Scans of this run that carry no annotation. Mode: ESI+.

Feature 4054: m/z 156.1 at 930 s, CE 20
83.1 250
93.0 213
99.0 143
110.1 999

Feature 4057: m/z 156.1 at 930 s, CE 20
82.1 136
83.1 202
93.0 112
95.1 112
99.0 178
110.1 999

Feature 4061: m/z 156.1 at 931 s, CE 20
83.1 200
99.0 207
110.1 999

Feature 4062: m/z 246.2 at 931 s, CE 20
228.2 274
246.2 999

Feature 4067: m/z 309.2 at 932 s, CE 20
84.1 999
309.2 848

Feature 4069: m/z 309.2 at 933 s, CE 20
84.1 999
225.1 579
273.1 572
309.2 892

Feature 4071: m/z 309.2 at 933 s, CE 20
84.1 999
291.2 520
309.2 648

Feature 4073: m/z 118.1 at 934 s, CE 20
118.1 999

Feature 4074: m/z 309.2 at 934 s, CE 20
84.1 779
128.1 509
130.1 567
225.1 500
273.2 680
291.2 582
309.2 999

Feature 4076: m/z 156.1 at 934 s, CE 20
82.1 160
83.1 204
93.0 99
99.0 192
110.1 999
156.1 110

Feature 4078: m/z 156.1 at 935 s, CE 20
83.1 186
93.0 144
110.1 999
156.1 135

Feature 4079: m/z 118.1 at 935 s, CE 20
72.1 287
118.1 999

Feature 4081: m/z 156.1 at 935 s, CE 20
83.1 252
93.0 95
99.0 103
110.1 999
111.1 128

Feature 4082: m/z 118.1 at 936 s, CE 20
118.1 999

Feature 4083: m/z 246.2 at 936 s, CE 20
246.2 999

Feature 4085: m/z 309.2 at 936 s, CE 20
84.1 999
130.1 434
225.1 260
273.2 533
291.2 376
309.2 522

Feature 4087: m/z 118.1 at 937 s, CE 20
118.1 999

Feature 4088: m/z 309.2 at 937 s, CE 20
84.1 999
128.1 720
130.1 495
225.1 352
273.2 513
291.2 348
309.2 951

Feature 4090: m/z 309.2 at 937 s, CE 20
84.1 884
128.1 621
130.1 403
225.1 484
273.2 451
291.2 546
309.2 999

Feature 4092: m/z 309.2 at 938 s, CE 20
84.1 784
128.1 861
130.1 407
225.1 446
273.2 706
291.2 389
309.2 999

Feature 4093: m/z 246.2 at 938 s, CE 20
88.1 328
228.2 224
246.2 999

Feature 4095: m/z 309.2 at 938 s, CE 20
84.1 934
128.1 582
130.1 380
225.1 383
273.2 505
291.2 344
309.2 999

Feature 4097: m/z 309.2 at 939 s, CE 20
84.1 999
128.1 619
130.1 438
225.1 336
273.2 437
291.2 391
309.2 994

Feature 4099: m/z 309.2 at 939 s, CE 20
84.1 865
128.1 668
130.1 545
225.1 479
273.1 495
291.2 472
309.2 999

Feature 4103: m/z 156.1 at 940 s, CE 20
82.1 133
83.1 161
93.0 178
99.0 284
110.1 999
156.1 145

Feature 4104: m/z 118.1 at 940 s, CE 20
118.1 999

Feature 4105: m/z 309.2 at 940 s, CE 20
84.1 999
128.1 639
130.1 382
225.1 365
273.2 459
291.2 274
309.2 937

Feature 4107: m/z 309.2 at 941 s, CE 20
84.1 872
128.1 437
130.1 409
225.1 417
273.2 502
291.2 513
309.2 999

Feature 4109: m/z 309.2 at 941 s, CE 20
84.1 999
128.1 694
130.1 431
147.1 245
225.1 491
273.2 595
291.2 517
309.2 974

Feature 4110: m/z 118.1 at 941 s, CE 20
118.1 999

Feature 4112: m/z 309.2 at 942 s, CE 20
84.1 924
128.1 723
130.1 432
225.1 392
273.2 690
291.2 442
309.2 999

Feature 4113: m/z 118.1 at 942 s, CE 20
118.1 999

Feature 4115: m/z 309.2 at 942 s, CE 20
84.1 748
128.1 443
130.1 260
225.1 422
273.2 439
291.2 406
309.2 999

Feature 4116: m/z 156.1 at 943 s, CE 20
83.1 233
93.0 209
99.0 181
110.1 999

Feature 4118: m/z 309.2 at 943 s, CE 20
84.1 979
128.1 798
130.1 384
225.1 419
273.2 519
291.2 454
309.2 999

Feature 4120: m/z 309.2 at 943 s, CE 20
84.1 875
128.1 771
130.1 465
225.1 420
273.2 539
291.2 313
309.2 999

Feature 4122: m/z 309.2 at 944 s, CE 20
84.1 910
128.1 731
130.1 305
225.1 510
273.2 660
291.2 357
309.2 999

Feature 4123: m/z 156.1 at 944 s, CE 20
83.1 233
93.0 139
99.0 187
110.1 999

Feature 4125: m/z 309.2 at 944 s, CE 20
84.1 999
128.1 731
130.1 333
225.1 500
273.2 597
291.2 305
309.2 883

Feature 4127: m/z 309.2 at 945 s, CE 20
84.1 976
128.1 782
130.1 542
225.1 483
273.2 521
291.2 276
309.2 999

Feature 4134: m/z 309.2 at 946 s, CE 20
84.1 999
96.0 132
128.1 610
130.1 440
147.1 136
225.1 559
273.2 454
291.2 296
309.2 746

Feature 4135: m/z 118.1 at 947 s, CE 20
118.1 999

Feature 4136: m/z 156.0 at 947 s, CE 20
82.1 196
83.1 254
93.0 159
110.1 999

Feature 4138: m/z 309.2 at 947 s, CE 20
84.1 999
128.1 761
130.1 447
225.1 430
273.1 512
291.2 338
309.2 976

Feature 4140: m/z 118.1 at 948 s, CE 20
118.1 999

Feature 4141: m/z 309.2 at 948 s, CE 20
84.1 908
128.1 757
130.1 476
225.1 539
273.2 597
291.2 454
309.2 999

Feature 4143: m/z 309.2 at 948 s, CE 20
82.1 141
84.1 837
128.1 582
130.1 404
225.1 436
273.2 571
291.2 361
309.2 999

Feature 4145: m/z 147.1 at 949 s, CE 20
84.1 999

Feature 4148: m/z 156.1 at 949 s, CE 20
82.1 147
83.1 248
99.0 185
110.1 999

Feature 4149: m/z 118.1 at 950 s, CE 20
118.1 999

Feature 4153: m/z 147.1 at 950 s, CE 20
84.1 999
130.1 364

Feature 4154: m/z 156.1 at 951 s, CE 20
83.1 137
93.0 188
99.0 155
110.1 999
156.1 184

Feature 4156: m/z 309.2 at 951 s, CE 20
84.1 999
128.1 696
130.1 521
147.1 182
225.1 437
273.2 602
291.2 487
309.2 907

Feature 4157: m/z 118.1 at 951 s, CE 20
118.1 999

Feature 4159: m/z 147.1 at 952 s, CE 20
84.0 230
84.1 999

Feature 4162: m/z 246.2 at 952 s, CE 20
70.1 252
246.2 999

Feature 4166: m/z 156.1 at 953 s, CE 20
83.1 223
93.0 150
99.0 248
110.1 999

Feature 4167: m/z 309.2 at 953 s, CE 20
84.1 819
128.1 629
130.1 326
225.1 356
273.2 628
291.2 279
309.2 999

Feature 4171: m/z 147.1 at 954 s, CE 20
84.1 999
130.1 185

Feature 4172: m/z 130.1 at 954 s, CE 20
84.1 999

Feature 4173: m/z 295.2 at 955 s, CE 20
70.1 999
116.1 677
295.2 468

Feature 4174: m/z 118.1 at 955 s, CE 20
118.1 999

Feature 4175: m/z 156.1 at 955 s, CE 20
83.1 199
99.0 222
110.1 999

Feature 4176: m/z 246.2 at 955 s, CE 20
88.1 384
246.2 999

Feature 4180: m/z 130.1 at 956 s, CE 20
84.1 999

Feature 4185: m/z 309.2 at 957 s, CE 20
84.1 999
128.1 513
130.1 295
225.1 364
273.2 475
291.2 298
309.2 819

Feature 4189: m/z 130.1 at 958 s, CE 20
70.1 101
84.1 999
130.1 200

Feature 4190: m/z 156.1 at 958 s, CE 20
82.1 98
83.1 211
93.0 100
99.0 136
110.1 999

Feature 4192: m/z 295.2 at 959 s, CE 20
70.1 76
84.1 271
116.1 74
130.1 360
147.1 999
148.1 64
259.1 34
295.2 77

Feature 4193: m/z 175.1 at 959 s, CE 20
70.1 999

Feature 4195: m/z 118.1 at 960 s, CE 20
118.1 999

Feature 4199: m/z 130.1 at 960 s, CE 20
70.1 35
84.1 999
85.1 37
130.1 215

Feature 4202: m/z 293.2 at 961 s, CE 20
70.1 19
84.1 233
85.1 10
116.1 20
129.1 19
130.1 415
131.1 28
147.1 999
148.1 59

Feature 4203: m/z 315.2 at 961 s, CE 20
169.1 999
315.2 193

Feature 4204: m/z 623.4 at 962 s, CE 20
147.1 848
331.2 809
477.3 999

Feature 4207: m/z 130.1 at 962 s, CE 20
70.1 25
84.1 999
85.1 60
130.1 194

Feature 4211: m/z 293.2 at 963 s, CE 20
84.1 266
85.1 14
129.1 15
130.1 406
131.1 30
147.1 999
148.1 63

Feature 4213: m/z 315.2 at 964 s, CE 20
169.1 999

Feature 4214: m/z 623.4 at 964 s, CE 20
147.1 621
331.2 886
477.3 999

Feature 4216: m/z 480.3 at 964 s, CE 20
147.1 999
191.1 772

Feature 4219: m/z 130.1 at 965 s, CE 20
67.1 22
84.1 999
85.1 58
130.1 153

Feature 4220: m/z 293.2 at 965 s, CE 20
84.1 252
85.1 16
129.1 20
130.1 423
131.1 21
147.1 999
148.1 65

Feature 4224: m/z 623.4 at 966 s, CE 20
147.1 591
331.2 999
477.3 976

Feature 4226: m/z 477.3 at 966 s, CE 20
147.1 999
331.2 796

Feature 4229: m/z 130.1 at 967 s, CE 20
67.1 24
84.1 999
85.1 49
130.1 171

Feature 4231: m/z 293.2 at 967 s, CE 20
84.1 273
85.1 13
129.1 17
130.1 451
131.1 24
147.1 999
148.1 66

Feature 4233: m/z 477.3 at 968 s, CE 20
147.1 999
331.2 876

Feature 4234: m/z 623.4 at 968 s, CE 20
331.2 751
477.3 999

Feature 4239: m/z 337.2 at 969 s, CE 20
191.1 999
337.2 943

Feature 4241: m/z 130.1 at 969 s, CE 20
67.1 16
70.1 11
84.1 999
85.1 61
130.1 167

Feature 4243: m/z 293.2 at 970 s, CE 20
84.1 256
85.1 12
129.1 20
130.1 413
131.1 22
147.1 999
148.1 62

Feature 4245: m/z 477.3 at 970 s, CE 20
147.1 999
331.2 700

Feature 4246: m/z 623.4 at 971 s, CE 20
147.1 747
331.2 596
477.3 999

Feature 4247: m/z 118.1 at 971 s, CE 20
118.1 999

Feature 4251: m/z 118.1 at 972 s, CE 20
118.1 999

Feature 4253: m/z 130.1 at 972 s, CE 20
67.1 17
70.1 16
84.1 999
85.1 47
130.1 183

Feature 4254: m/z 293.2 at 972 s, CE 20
84.1 243
85.1 10
129.1 26
130.1 394
131.1 21
147.1 999
148.1 57

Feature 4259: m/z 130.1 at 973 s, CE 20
67.1 22
70.1 22
84.1 999
85.1 65
130.1 165

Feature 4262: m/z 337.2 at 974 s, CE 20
337.2 999

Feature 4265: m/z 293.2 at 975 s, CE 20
84.1 235
85.1 13
129.1 15
130.1 404
131.1 28
147.1 999
148.1 65

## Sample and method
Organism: Homo sapiens
Acquired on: Bruker Impact II QqTOF
Method: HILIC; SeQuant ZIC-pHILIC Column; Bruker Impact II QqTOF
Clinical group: compensated NAFLD-related cirrhosis
Material: serum
Sample: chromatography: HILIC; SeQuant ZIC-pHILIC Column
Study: Cirrhosis-related metabolomics study
